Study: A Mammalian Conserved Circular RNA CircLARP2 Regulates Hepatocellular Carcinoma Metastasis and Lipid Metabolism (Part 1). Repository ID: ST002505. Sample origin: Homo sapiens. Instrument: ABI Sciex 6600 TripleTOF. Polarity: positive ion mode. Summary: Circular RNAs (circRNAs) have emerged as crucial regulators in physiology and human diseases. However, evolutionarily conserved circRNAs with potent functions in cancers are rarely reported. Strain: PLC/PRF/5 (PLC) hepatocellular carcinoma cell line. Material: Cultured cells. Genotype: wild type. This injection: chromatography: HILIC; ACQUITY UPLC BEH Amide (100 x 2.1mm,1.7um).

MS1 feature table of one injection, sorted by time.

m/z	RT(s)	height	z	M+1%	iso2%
904.774	296	4.1e3	-	-	-
906.773	296	3.2e3	-	-	-
865.860	296	2.4e3	-	-	-
596.870	297	2.0e4	-	-	-
276.000	297	1.9e4	-	-	-
557.929	297	1.4e4	-	-	-
692.849	297	1.3e4	-	-	-
445.190	297	1.3e4	-	-	-
126.021	297	9.8e3	-	-	-
520.030	297	8.6e3	-	-	-
381.909	297	7.4e3	-	-	-
618.008	297	6.5e3	-	-	-
377.950	297	6.4e3	-	-	-
668.908	297	4.7e3	-	-	-
324.080	298	2.0e4	-	-	-
537.980	298	2.0e4	-	-	-
504.058	298	9.8e3	-	-	-
602.038	298	7.7e3	-	-	-
440.004	298	7.4e3	-	-	-
145.049	298	7.0e3	-	-	-
359.999	298	6.7e3	-	-	-
283.936	298	5.8e3	-	-	-
429.218	298	5.5e3	-	-	-
85.028	298	3.8e3	-	-	-
242.021	298	2.2e4	-	-	-
808.937	298	1.9e4	-	-	-
525.980	298	1.4e4	-	-	-
728.934	298	7.1e3	-	-	-
243.022	298	6.7e3	-	-	-
810.934	298	5.3e3	-	-	-
606.011	298	4.7e3	-	-	-
510.007	299	1.6e4	-	-	-
506.036	299	1.4e4	-	-	-
670.035	299	1.1e4	-	-	-
308.932	299	9.0e3	-	-	-
144.925	299	9.0e3	-	-	-
169.984	299	8.7e3	-	-	-
793.963	299	7.4e3	-	-	-
191.983	299	6.8e3	-	-	-
800.948	299	6.8e3	-	-	-
876.966	299	6.2e3	-	-	-
428.006	299	5.5e3	-	-	-
390.933	299	4.0e3	-	-	-
956.967	300	1.4e4	1	29	-
601.993	300	1.2e4	1	22	-
554.115	300	9.2e3	-	-	-
1038.974	300	9.2e3	-	-	-
333.991	300	8.6e3	-	-	-
355.987	300	8.4e3	-	-	-
579.998	300	8.4e3	-	-	-
882.952	300	8.0e3	-	-	-
752.039	300	7.9e3	-	-	-
636.057	300	7.5e3	-	-	-
472.110	300	7.4e3	-	-	-
636.944	300	7.4e3	-	-	-
327.060	300	6.8e3	-	-	-
636.115	300	6.5e3	-	-	-
390.106	300	5.9e3	-	-	-
408.056	300	5.4e3	-	-	-
308.049	300	5.2e3	-	-	-
834.041	300	5.1e3	-	-	-
756.011	300	5.0e3	-	-	-
765.999	300	4.7e3	-	-	-
1128.956	300	4.4e3	-	-	-
838.027	300	2.8e3	-	-	-
930.004	300	2.4e3	-	-	-
490.059	301	2.2e4	-	-	-
494.032	301	1.9e4	1	17	-
205.067	301	1.4e4	-	-	-
1104.997	301	1.1e4	1	35	-
658.038	301	8.9e3	-	-	-
576.036	301	6.7e3	-	-	-
1187.001	301	6.6e3	-	-	-
740.040	301	6.0e3	1	35	-
412.030	301	5.9e3	-	-	-
497.994	301	5.4e3	-	-	-
244.053	301	5.2e3	-	-	-
344.981	301	3.5e3	-	-	-
785.971	301	3.3e3	-	-	-
904.049	301	3.1e3	-	-	-
1138.016	301	2.7e3	-	-	-
370.046	301	2.6e3	-	-	-
750.026	301	2.0e4	1	30	-
736.062	301	1.3e4	-	-	-
832.029	301	1.3e4	1	43	-
374.960	301	9.2e3	-	-	-
1078.038	301	8.4e3	1	37	-
996.033	301	7.7e3	1	35	-
422.015	301	6.0e3	-	-	-
892.005	301	5.7e3	-	-	-
1015.009	301	5.1e3	-	-	-
445.150	301	5.0e3	-	-	-
472.053	301	3.9e3	-	-	-
1160.034	301	3.6e3	-	-	-
955.110	301	3.5e3	-	-	-
718.053	301	3.4e3	-	-	-
822.041	301	3.2e3	-	-	-
810.504	301	2.8e3	-	-	-
687.000	301	2.7e3	-	-	-
851.514	301	2.7e3	-	-	-
800.060	301	2.7e3	-	-	-
668.022	302	2.1e4	1	25	-
914.032	302	1.6e4	1	27	-
538.962	302	1.4e4	-	-	-
641.059	302	1.3e4	1	24	-
381.094	302	9.8e3	-	-	-
559.058	302	8.7e3	-	-	-
809.995	302	8.5e3	-	-	-
805.068	302	5.8e3	-	-	-
919.524	302	4.2e3	-	-	-
887.072	302	4.0e3	-	-	-
703.976	302	3.6e3	-	-	-
882.513	302	3.5e3	-	-	-
1179.016	302	3.3e3	-	-	-
628.108	302	3.1e3	-	-	-
882.059	302	3.0e3	-	-	-
1083.526	302	2.7e3	-	-	-
445.095	302	2.5e3	-	-	-
1165.547	302	2.4e3	-	-	-
1002.030	302	2.3e3	-	-	-
203.051	302	2.3e3	-	-	-
1144.065	303	2.1e4	1	41	14
395.052	303	1.6e4	-	-	-
70.064	303	1.5e4	-	-	-
680.129	303	1.2e4	1	35	26
731.994	303	9.1e3	-	-	-
762.142	303	8.8e3	-	-	-
723.070	303	8.6e3	-	-	-
1004.018	303	6.6e3	-	-	-
595.507	303	6.1e3	-	-	-
676.009	303	5.9e3	-	-	-
759.513	303	5.8e3	-	-	-
436.011	303	5.7e3	-	-	-
933.003	303	5.7e3	2	74	-
974.007	303	5.3e3	-	-	-
1194.982	303	5.1e3	-	-	-
1168.026	303	5.0e3	-	-	-
758.013	303	4.7e3	-	-	-
1090.140	303	4.5e3	-	-	-
159.543	303	4.4e3	-	-	-
969.069	303	4.4e3	-	-	-
594.008	303	4.2e3	-	-	-
391.049	303	4.1e3	-	-	-
1118.110	303	3.1e3	-	-	-
789.533	303	2.7e3	-	-	-
636.512	303	2.7e3	-	-	-
736.963	303	2.5e3	-	-	-
1059.059	303	2.4e3	-	-	-
430.001	303	2.3e3	-	-	-
297.078	303	2.0e4	-	-	-
461.080	303	1.7e4	-	-	-
1035.097	303	1.2e4	-	-	-
706.528	303	1.2e4	2	63	-
226.985	303	6.7e3	-	-	-
844.128	303	5.7e3	-	-	-
922.014	303	5.0e3	-	-	-
1021.052	303	4.7e3	-	-	-
840.015	303	4.4e3	-	-	-
1185.070	303	3.9e3	-	-	-
980.564	303	3.9e3	-	-	-
816.555	303	3.5e3	-	-	-
857.559	303	3.4e3	-	-	-
841.525	303	2.8e3	-	-	-
1185.565	303	2.7e3	-	-	-
802.578	303	2.7e3	-	-	-
796.523	303	2.6e3	-	-	-
1103.562	303	2.6e3	-	-	-
1144.567	303	2.5e3	-	-	-
953.099	304	1.7e4	1	38	-
939.057	304	7.2e3	2	65	-
1103.061	304	4.5e3	-	-	-
677.513	304	3.6e3	-	-	-
718.511	304	3.6e3	-	-	-
1056.016	304	3.2e3	-	-	-
737.063	304	3.2e3	-	-	-
539.970	304	3.1e3	-	-	-
568.278	304	3.0e3	-	-	-
1043.030	304	2.6e3	-	-	-
952.539	305	2.0e4	1	28	-
788.533	305	1.8e4	2	57	-
1034.543	305	1.5e4	1	32	-
948.984	305	1.5e4	-	-	-
1116.543	305	1.4e4	1	27	-
1075.546	305	1.3e4	1	37	-
747.531	305	1.3e4	1	27	-
953.038	305	1.1e4	-	-	-
665.527	305	7.3e3	-	-	-
138.052	305	7.0e3	-	-	-
1086.026	305	6.6e3	-	-	-
775.053	305	5.8e3	-	-	-
898.561	305	5.0e3	-	-	-
323.038	305	4.5e3	-	-	-
106.996	305	3.7e3	-	-	-
1080.049	305	3.6e3	-	-	-
900.974	305	2.5e3	-	-	-
590.991	305	2.4e3	-	-	-
911.542	305	1.8e4	1	29	-
993.539	305	1.5e4	1	41	-
871.040	305	1.1e4	1	22	-
1198.548	305	9.4e3	2	76	-
1157.548	305	8.7e3	1	38	-
706.537	305	8.3e3	2	87	-
696.980	305	3.7e3	-	-	-
964.525	305	2.6e3	-	-	-
664.992	305	2.5e3	-	-	-
508.984	306	2.9e3	-	-	-
746.998	306	2.3e3	-	-	-
353.005	307	9.9e3	-	-	-
658.031	307	3.3e3	-	-	-
974.512	307	2.5e3	-	-	-
676.897	307	7.8e3	-	-	-
666.988	307	6.1e3	-	-	-
420.980	307	5.4e3	-	-	-
584.990	307	4.5e3	-	-	-
639.068	307	3.7e3	-	-	-
829.000	307	3.0e3	-	-	-
269.798	307	2.6e3	-	-	-
795.525	308	2.1e4	-	-	-
1076.039	308	2.1e4	1	29	-
442.001	308	2.1e4	-	-	-
934.021	308	1.9e4	1	30	-
918.533	308	1.7e4	2	59	-
1016.020	308	1.6e4	1	28	-
649.987	308	9.9e3	-	-	-
1098.026	308	9.7e3	1	29	-
837.030	308	8.8e3	2	53	-
1001.032	308	8.4e3	-	-	-
1164.535	308	8.4e3	2	104	-
1011.522	308	7.4e3	-	-	-
1083.033	308	7.3e3	-	-	-
929.515	308	6.6e3	-	-	-
765.511	308	6.5e3	-	-	-
683.511	308	6.5e3	-	-	-
642.509	308	6.2e3	-	-	-
871.029	308	6.0e3	-	-	-
841.396	308	4.8e3	-	-	-
960.532	308	4.0e3	-	-	-
1030.024	308	3.7e3	-	-	-
861.003	308	3.0e3	-	-	-
446.045	308	2.8e3	-	-	-
692.050	308	2.4e3	-	-	-
836.528	309	2.0e4	1	23	-
1000.528	309	1.7e4	1	26	-
754.521	309	1.6e4	2	57	-
1041.529	309	1.3e4	-	-	-
1082.532	309	1.2e4	-	-	-
1123.535	309	1.2e4	1	33	-
960.031	309	1.1e4	-	-	-
1158.043	309	1.1e4	1	41	-
847.517	309	9.6e3	-	-	-
796.021	309	9.1e3	-	-	-
724.509	309	7.8e3	-	-	-
844.515	309	7.7e3	-	-	-
713.520	309	7.6e3	-	-	-
1093.530	309	6.8e3	-	-	-
807.013	309	6.4e3	-	-	-
272.003	309	4.6e3	-	-	-
971.024	309	4.6e3	-	-	-
1134.527	309	4.1e3	2	98	-
1166.703	309	3.9e3	3	106	-
1050.030	309	3.5e3	-	-	-
1180.030	309	6.3e3	-	-	-
274.027	310	1.3e4	-	-	-
1094.046	310	3.3e3	-	-	-
1132.022	310	2.8e3	-	-	-
432.659	310	2.7e3	-	-	-
1176.050	310	2.5e3	-	-	-
520.033	311	1.7e4	-	-	-
356.027	311	1.7e4	-	-	-
684.037	311	1.4e4	-	-	-
846.025	311	1.1e4	-	-	-
1171.704	311	9.2e3	-	-	-
848.040	311	9.0e3	-	-	-
676.902	311	7.9e3	-	-	-
639.013	311	4.5e3	-	-	-
1091.535	311	3.4e3	2	133	-
513.403	311	2.0e4	-	-	-
952.354	311	1.7e4	-	-	-
1116.691	311	1.5e4	-	-	-
1143.699	311	1.5e4	1	47	-
840.396	311	9.2e3	-	-	-
922.136	311	6.6e3	1	24	-
1179.016	311	4.2e3	-	-	-
1116.361	312	1.9e4	-	-	-
1143.689	312	1.9e4	1	35	-
937.001	312	1.8e4	-	-	-
1061.690	312	1.8e4	-	-	-
1198.361	312	1.7e4	1	28	-
979.691	312	1.5e4	3	96	-
1173.031	312	1.4e4	1	54	-
1034.691	312	1.4e4	-	-	-
1198.697	312	1.3e4	-	-	-
1199.034	312	1.2e4	-	-	-
1089.695	312	1.1e4	-	-	-
682.017	312	1.1e4	-	-	-
1062.362	312	1.0e4	-	-	-
1144.364	312	1.0e4	-	-	-
600.014	312	9.8e3	-	-	-
277.088	312	8.4e3	-	-	-
1142.512	312	7.4e3	-	-	-
1124.685	312	4.5e3	-	-	-
1015.014	312	4.2e3	-	-	-
1145.035	312	2.9e3	-	-	-
1152.009	312	2.5e3	-	-	-
1179.681	312	2.5e3	-	-	-
1042.341	312	2.5e3	-	-	-
596.144	312	2.3e3	-	-	-
813.997	313	2.2e4	2	55	-
896.000	313	2.1e4	1	21	-
1034.356	313	1.7e4	1	22	-
980.019	313	1.3e4	-	-	-
1142.007	313	1.1e4	-	-	-
1117.043	313	8.5e3	-	-	-
855.499	313	8.5e3	-	-	-
1019.505	313	8.0e3	-	-	-
825.970	313	4.6e3	-	-	-
1184.007	313	4.4e3	-	-	-
1151.679	313	4.1e3	-	-	-
1114.986	313	4.0e3	-	-	-
1069.681	313	3.4e3	-	-	-
1071.994	313	3.0e3	-	-	-
285.971	313	2.4e3	-	-	-
649.995	313	2.0e4	-	-	-
1101.003	313	1.2e4	1	31	-
353.003	313	9.5e3	-	-	-
773.499	313	9.3e3	-	-	-
937.499	313	9.1e3	1	31	-
1101.504	313	7.5e3	-	-	-
870.353	313	4.2e3	3	85	-
104.675	313	4.0e3	-	-	-
721.523	313	3.3e3	-	-	-
1150.776	313	2.8e3	-	-	-
518.012	314	1.5e4	1	20	-
1117.025	314	1.1e4	-	-	-
897.687	314	1.1e4	1	9	-
691.490	314	1.0e4	2	56	-
1035.024	314	8.4e3	-	-	-
609.495	314	7.1e3	-	-	-
676.892	314	6.3e3	-	-	-
898.027	314	6.3e3	-	-	-
1097.010	314	4.3e3	-	-	-
1199.378	314	4.0e3	-	-	-
953.363	314	3.9e3	-	-	-
933.020	314	3.9e3	-	-	-
490.959	314	3.3e3	-	-	-
908.476	314	3.1e3	-	-	-
898.352	314	2.9e3	-	-	-
870.676	314	2.8e3	-	-	-
683.021	314	2.7e3	-	-	-
72.361	314	2.6e3	-	-	-
1124.351	314	2.4e3	-	-	-
1131.028	315	1.9e4	1	12	-
268.168	315	1.9e4	-	-	-
1062.022	315	1.8e4	-	-	-
1019.002	315	1.8e4	1	22	-
1144.025	315	1.4e4	-	-	-
1062.694	315	4.7e3	-	-	-
233.061	315	4.7e3	-	-	-
643.013	315	4.3e3	-	-	-
1117.355	315	4.2e3	-	-	-
315.002	315	4.0e3	-	-	-
938.013	315	4.0e3	-	-	-
847.018	315	3.4e3	-	-	-
1050.033	315	3.3e3	-	-	-
640.055	315	2.7e3	-	-	-
336.038	315	2.5e3	-	-	-
868.983	315	2.4e3	-	-	-
978.001	315	2.2e4	1	22	-
721.013	315	1.4e4	-	-	-
1060.002	315	1.3e4	2	71	-
679.518	315	1.2e4	-	-	-
1089.359	315	1.2e4	-	-	-
1090.532	315	1.1e4	2	185	-
855.491	315	9.9e3	-	-	-
595.148	315	8.6e3	-	-	-
758.642	315	8.3e3	1	20	-
312.038	315	7.6e3	-	-	-
558.046	315	6.9e3	1	23	-
953.020	315	6.8e3	-	-	-
1117.374	315	6.6e3	-	-	-
1143.001	315	4.0e3	-	-	-
1179.351	315	3.9e3	-	-	-
929.024	315	3.9e3	-	-	-
479.006	315	3.4e3	-	-	-
804.055	315	2.7e3	-	-	-
725.010	315	2.5e3	-	-	-
746.991	315	2.4e3	-	-	-
764.028	316	6.5e3	-	-	-
1003.876	316	3.9e3	-	-	-
980.685	316	2.7e3	-	-	-
815.493	316	2.5e3	-	-	-
1015.345	316	2.5e3	-	-	-
1035.989	316	2.4e3	-	-	-
804.041	316	2.4e3	-	-	-
978.510	316	8.0e3	2	60	-
476.044	316	3.7e3	-	-	-
148.033	316	3.4e3	-	-	-
529.017	316	2.9e3	-	-	-
186.420	317	1.4e4	-	-	-
431.658	317	1.2e4	1	13	-
